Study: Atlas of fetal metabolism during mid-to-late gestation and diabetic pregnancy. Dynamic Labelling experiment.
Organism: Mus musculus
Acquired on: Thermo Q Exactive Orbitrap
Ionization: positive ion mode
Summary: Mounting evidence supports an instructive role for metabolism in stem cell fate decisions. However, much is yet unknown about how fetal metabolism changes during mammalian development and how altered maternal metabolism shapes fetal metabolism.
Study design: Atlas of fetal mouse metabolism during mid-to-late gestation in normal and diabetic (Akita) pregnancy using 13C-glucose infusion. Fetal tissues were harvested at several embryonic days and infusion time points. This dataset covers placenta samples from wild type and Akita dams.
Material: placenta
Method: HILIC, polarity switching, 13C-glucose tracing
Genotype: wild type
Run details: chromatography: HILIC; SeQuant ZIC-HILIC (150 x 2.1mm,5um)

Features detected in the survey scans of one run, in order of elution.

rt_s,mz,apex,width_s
506,337.1517,9.5e3,23
509,562.1522,5.8e4,23
509,293.0965,4.8e4,16
509,152.0701,4.6e4,23
509,147.1123,3.5e4,23
509,110.0601,3.1e4,23
509,372.1884,2.7e4,33
509,158.9215,2.4e4,33
509,191.0656,2.3e4,26
509,298.1359,2.0e4,20
509,748.2943,1.7e4,19
509,878.6478,1.6e4,30
509,482.1957,1.3e4,17
509,584.1341,1.2e4,17
509,403.9241,1.1e4,20
509,234.1435,9.2e3,30
509,423.8982,7.3e3,23
509,235.1640,5.4e3,46
509,191.0527,5.0e3,36
509,135.1165,4.3e3,17
512,176.9610,1.9e4,20
512,112.1082,1.7e4,43
512,278.8795,1.7e4,26
512,271.0677,1.6e4,17
512,380.8561,1.5e4,20
512,240.9241,1.3e4,17
512,122.0810,1.2e4,199
512,398.8378,9.3e3,23
512,115.0485,8.9e3,20
512,101.1155,6.3e3,77
512,198.9430,5.7e3,44
512,257.0885,5.4e3,13
512,140.0702,4.4e3,17
512,362.0129,4.2e3,20
516,262.9058,5.9e4,30
516,346.0394,4.6e4,23
516,231.0102,2.2e4,17
516,382.8638,2.1e4,23
516,293.0830,1.5e4,13
516,354.0343,8.6e3,68
516,213.0473,5.2e3,13
516,183.9740,5.1e3,30
516,113.0538,4.8e3,20
516,298.9915,4.7e3,13
519,283.0177,4.9e4,27
519,109.0284,4.2e4,23
519,233.1486,4.1e4,13
519,315.0784,2.7e4,46
519,178.9921,2.1e4,17
519,247.1388,1.7e4,17
519,653.1280,1.3e4,13
519,246.0356,9.5e3,23
519,469.0475,9.4e3,13
519,437.1318,8.8e3,13
519,286.0279,8.6e3,17
519,289.1608,7.3e3,13
519,675.1094,7.1e3,13
519,285.0242,6.6e3,20
519,322.8721,5.6e3,30
523,100.1122,8.4e4,107
523,631.1466,4.9e4,20
523,237.0148,3.0e4,20
523,221.0111,2.1e4,17
523,146.9799,2.0e4,213
523,140.9943,1.9e4,20
523,204.1336,1.8e4,20
523,222.0146,1.7e4,20
523,220.0570,1.4e4,20
523,83.0859,1.1e4,103
523,139.0386,1.0e4,20
523,244.8951,9.1e3,37
523,249.0457,8.9e3,23
523,191.0100,8.9e3,13
523,355.0723,6.4e3,13
523,338.1430,6.3e3,37
523,401.1493,4.5e3,27
526,232.1396,5.1e4,16
526,290.1446,2.1e4,16
526,219.0258,2.0e4,17
526,528.0781,1.7e4,20
526,522.0700,1.7e4,16
526,285.1197,1.4e4,27
526,300.8903,1.3e4,33
526,265.0072,1.3e4,20
526,238.0180,8.8e3,13
526,256.0742,8.8e3,13
526,236.0807,6.4e3,62
526,234.0882,6.1e3,34
529,244.0782,5.4e4,17
529,273.0357,3.1e4,23
529,220.0078,2.8e4,23
529,313.0281,2.6e4,23
529,261.1200,2.5e4,68
529,181.0077,2.4e4,30
529,180.9034,2.1e4,78
529,252.9919,1.7e4,27
529,85.0288,1.6e4,24
529,708.2519,1.1e4,31
529,116.1433,1.1e4,24
529,505.1740,1.1e4,24
529,163.0595,1.0e4,20
529,335.0097,8.3e3,17
529,239.0214,5.9e3,17
529,372.9502,4.8e3,20
529,203.1831,4.2e3,40
532,487.1636,3.2e4,24
532,730.2343,2.8e4,31
532,145.0491,2.3e4,44
532,198.0270,2.0e4,17
532,262.1497,1.8e4,17
532,112.1081,1.6e4,153
532,171.0048,7.7e3,21
532,401.2459,4.2e3,62
532,141.0654,3.8e3,30
536,584.0864,7.4e4,21
536,589.0418,5.2e4,21
536,97.0286,4.1e4,20
536,611.0234,3.2e4,21
536,543.1297,2.7e4,27
536,587.0963,1.5e4,17
536,274.9711,1.5e4,20
536,590.1066,1.3e4,14
536,647.1144,1.2e4,23
536,567.0600,1.2e4,17
536,428.0776,1.2e4,14
536,595.0616,1.0e4,14
536,303.0461,1.0e4,24
536,329.1555,8.8e3,14
536,292.9811,8.7e3,14
536,617.0433,7.1e3,14
536,154.0439,4.9e3,54
536,130.1224,4.0e3,27
539,618.1963,6.5e4,28
539,422.0342,5.4e4,21
539,134.0445,2.4e4,24
539,199.0319,2.2e4,21
539,823.9259,1.8e4,34
539,201.0978,1.8e4,17
539,738.2427,1.5e4,24
539,705.7934,1.4e4,28
539,618.5718,1.3e4,21
539,284.8876,1.2e4,58
539,404.0937,1.0e4,14
539,592.0520,1.0e4,14
539,633.0042,8.3e3,14
539,307.0315,7.6e3,14
539,319.1603,7.5e3,24
539,614.0336,5.7e3,14
543,706.0794,6.7e4,28
543,617.8207,6.3e4,24
543,705.9362,3.8e4,21
543,251.0535,3.2e4,65
543,988.1101,2.9e4,28
543,823.5922,2.9e4,24
543,987.9100,2.9e4,21
543,988.3113,2.7e4,24
543,102.1279,2.5e4,28
543,988.5123,2.4e4,24
543,617.6953,2.4e4,28
543,706.5097,2.3e4,24
543,471.0573,2.0e4,17
543,465.0490,2.0e4,17
543,823.4249,1.9e4,24
543,618.4472,1.7e4,28
543,706.6532,1.4e4,24
543,988.7110,1.2e4,24
543,823.2574,8.1e3,24
543,212.1118,8.0e3,31
543,987.7043,8.0e3,17
543,194.0977,4.6e3,24
543,111.0917,4.1e3,17
546,618.0709,8.4e4,24
546,706.2232,6.5e4,24
546,706.3662,4.4e4,24
546,492.2391,2.2e4,14
546,538.0812,1.9e4,18
546,289.1607,1.4e4,14
546,464.2328,1.3e4,14
546,116.1069,9.8e3,141
546,420.3171,4.0e3,44
550,243.0731,5.6e4,31
550,408.0277,2.8e4,18
550,265.0551,1.3e4,38
550,202.8851,9.3e3,55
550,430.0094,8.6e3,14
550,326.9815,7.4e3,31
550,365.1038,6.7e3,18
550,527.9857,6.5e3,14
550,320.9736,5.7e3,14
550,141.1018,3.8e3,24
553,98.9844,7.1e4,21
553,127.0388,6.8e4,21
553,225.0150,5.1e4,21
553,304.9996,3.1e4,21
553,207.0047,2.7e4,21
553,145.0967,1.8e4,38
553,133.0586,1.6e4,14
553,128.0421,1.5e4,14
553,278.0626,1.3e4,17
553,112.1088,1.2e4,28
